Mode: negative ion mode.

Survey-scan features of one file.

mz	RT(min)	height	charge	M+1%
187.855	9.48	1.0e1	-	-
120.900	9.48	6.0e0	-	-
181.838	9.48	3.0e0	-	-
1132.340	9.49	2.0e0	-	-
173.870	9.50	1.6e1	-	-
170.836	9.50	1.0e1	-	-
183.018	9.50	9.1e0	-	-
134.987	9.50	1.2e1	-	-
123.904	9.50	6.1e0	-	-
191.845	9.50	3.0e0	-	-
195.808	9.51	1.3e1	-	-
178.981	9.51	9.1e0	-	-
123.872	9.51	4.1e0	-	-
550.628	9.51	3.0e0	-	-
177.849	9.53	7.0e0	-	-
153.869	9.53	6.9e0	-	-
164.834	9.54	1.2e1	-	-
132.905	9.54	4.1e0	-	-
133.901	9.54	2.0e0	-	-
368.971	9.55	2.5e1	-	-
118.929	9.55	7.2e0	-	-
378.773	9.55	5.1e0	-	-
139.878	9.55	2.0e0	-	-
125.929	9.56	1.6e1	-	-
165.899	9.56	2.0e0	-	-
100.932	9.56	2.8e1	-	-
134.983	9.56	1.1e1	-	-
172.832	9.56	9.6e0	-	-
162.986	9.56	8.6e0	-	-
146.936	9.57	1.3e1	-	-
368.977	9.59	2.3e1	-	-
101.940	9.59	7.8e0	-	-
172.875	9.59	7.6e0	-	-
187.974	9.60	5.1e0	-	-
173.869	9.61	1.6e1	-	-
557.702	9.61	2.0e0	-	-
145.930	9.61	1.4e1	-	-
217.866	9.61	1.1e1	-	-
101.943	9.61	8.1e0	-	-
137.899	9.61	5.1e0	-	-
198.870	9.61	3.0e0	-	-
206.975	9.62	1.7e1	-	-
114.936	9.62	1.5e1	-	-
134.992	9.62	1.0e1	-	-
130.890	9.62	6.1e0	-	-
112.983	9.62	6.1e0	-	-
218.988	9.62	3.0e0	-	-
334.799	9.62	2.0e0	-	-
162.839	9.64	1.5e1	-	-
151.878	9.64	5.1e0	-	-
189.860	9.65	6.1e0	-	-
125.873	9.66	3.2e1	-	-
134.892	9.66	2.1e1	-	-
118.928	9.66	9.1e0	-	-
197.806	9.67	1.4e1	-	-
103.919	9.67	1.1e1	-	-
820.460	9.67	2.0e0	-	-
123.896	9.67	8.1e0	-	-
190.930	9.67	4.1e0	-	-
161.868	9.68	1.6e1	-	-
162.983	9.68	1.4e1	-	-
173.866	9.68	1.2e1	-	-
177.844	9.69	4.1e0	-	-
123.900	9.70	7.1e0	-	-
542.735	9.70	2.0e0	-	-
526.702	9.70	2.0e0	-	-
207.841	9.72	9.1e0	-	-
1971.974	9.72	3.0e0	-	-
125.927	9.72	2.0e1	-	-
103.922	9.72	1.5e1	-	-
118.994	9.72	9.1e0	-	-
172.828	9.72	8.1e0	-	-
129.869	9.72	8.1e0	-	-
143.984	9.72	5.1e0	-	-
136.895	9.73	1.2e1	-	-
161.858	9.73	1.0e1	-	-
352.849	9.73	7.1e0	-	-
223.825	9.73	4.1e0	-	-
127.870	9.74	2.4e1	-	-
170.833	9.74	1.3e1	-	-
217.859	9.74	7.1e0	-	-
469.779	9.75	7.1e0	-	-
200.866	9.75	6.1e0	-	-
550.647	9.75	2.0e0	-	-
174.872	9.76	1.5e1	-	-
150.912	9.76	5.1e0	-	-
227.795	9.76	3.0e0	-	-
175.881	9.76	2.0e0	-	-
162.990	9.77	9.1e0	-	-
126.875	9.77	4.1e0	-	-
201.800	9.77	2.0e0	-	-
183.016	9.78	1.6e1	-	-
171.930	9.78	5.1e0	-	-
143.866	9.79	6.9e0	-	-
186.877	9.79	5.1e0	-	-
175.876	9.79	4.8e0	-	-
143.988	9.79	3.0e0	-	-
1747.642	9.79	2.0e0	-	-
161.866	9.80	1.4e1	-	-
229.010	9.81	5.1e0	-	-
105.936	9.81	5.1e0	-	-
1222.290	9.81	2.0e0	-	-
339.200	9.82	1.0e1	-	-
143.871	9.82	9.1e0	-	-
118.016	9.82	3.0e0	-	-
368.976	9.83	3.1e1	-	-
102.949	9.83	2.9e1	-	-
135.896	9.83	9.1e0	-	-
164.849	9.83	5.1e0	-	-
209.823	9.83	3.0e0	-	-
485.271	9.84	2.5e1	-	-
100.932	9.84	2.3e1	-	-
162.834	9.84	1.5e1	-	-
134.989	9.84	1.4e1	-	-
146.939	9.84	1.1e1	-	-
245.803	9.84	5.1e0	-	-
405.270	9.85	2.0e1	-	-
249.186	9.86	2.5e1	-	-
141.867	9.86	1.4e1	-	-
102.947	9.87	2.5e1	-	-
134.898	9.87	1.5e1	-	-
101.935	9.88	1.2e1	-	-
217.870	9.88	9.4e0	-	-
162.983	9.89	1.2e1	-	-
159.867	9.89	1.0e1	-	-
150.903	9.89	4.1e0	-	-
127.873	9.89	2.2e1	-	-
179.837	9.89	4.8e0	-	-
207.833	9.90	1.0e1	-	-
118.935	9.90	5.9e0	-	-
187.974	9.90	4.1e0	-	-
187.851	9.91	1.0e1	-	-
178.968	9.91	8.1e0	-	-
160.910	9.91	4.2e0	-	-
209.831	9.91	4.1e0	-	-
172.829	9.92	1.4e1	-	-
143.868	9.92	1.1e1	-	-
170.869	9.92	6.1e0	-	-
119.909	9.92	3.3e0	-	-
485.278	9.93	2.3e1	-	-
190.877	9.93	4.1e0	-	-
146.935	9.94	1.4e1	-	-
168.838	9.94	6.8e0	-	-
170.836	9.94	1.7e1	-	-
114.934	9.94	1.5e1	-	-
197.857	9.94	7.1e0	-	-
135.902	9.95	1.3e1	-	-
118.925	9.95	1.2e1	-	-
117.927	9.96	3.0e1	-	-
100.934	9.96	2.4e1	-	-
129.935	9.96	4.1e0	-	-
440.816	9.96	3.0e0	-	-
158.918	9.97	3.0e0	-	-
148.902	9.97	3.0e0	-	-
127.871	9.98	2.1e1	-	-
122.891	9.98	8.1e0	-	-
154.944	9.98	3.6e0	-	-
144.919	10.00	1.3e1	-	-
189.859	10.00	5.3e0	-	-
293.171	10.00	3.0e0	-	-
145.929	10.00	1.4e1	-	-
103.922	10.00	1.2e1	-	-
143.870	10.00	8.1e0	-	-
178.974	10.00	7.7e0	-	-
164.016	10.00	3.0e0	-	-
152.904	10.00	3.0e0	-	-
752.528	10.00	2.0e0	-	-
137.894	10.01	5.1e0	-	-
126.942	10.01	5.1e0	-	-
195.806	10.02	1.6e1	-	-
168.835	10.02	9.1e0	-	-
183.862	10.02	3.0e0	-	-
125.933	10.03	1.6e1	-	-
174.833	10.03	6.7e0	-	-
146.940	10.04	1.5e1	-	-
531.268	10.04	1.1e1	-	-
160.840	10.05	1.6e1	-	-
122.895	10.05	1.2e1	-	-
118.923	10.05	1.0e1	-	-
217.864	10.05	1.0e1	-	-
206.828	10.05	7.1e0	-	-
177.848	10.05	6.4e0	-	-
170.872	10.05	4.1e0	-	-
190.922	10.05	9.1e0	-	-
113.923	10.05	5.6e0	-	-
675.358	10.06	2.9e1	-	-
405.261	10.06	1.3e1	-	-
119.916	10.06	3.0e0	-	-
145.933	10.07	1.4e1	-	-
118.991	10.08	7.0e0	-	-
156.895	10.08	3.0e0	-	-
114.941	10.09	1.3e1	-	-
531.277	10.09	1.2e1	-	-
141.867	10.09	1.1e1	-	-
128.939	10.09	4.1e0	-	-
127.871	10.12	2.0e1	-	-
153.874	10.12	9.1e0	-	-
169.894	10.12	5.1e0	-	-
103.920	10.13	1.5e1	-	-
249.153	10.14	1.9e1	-	-
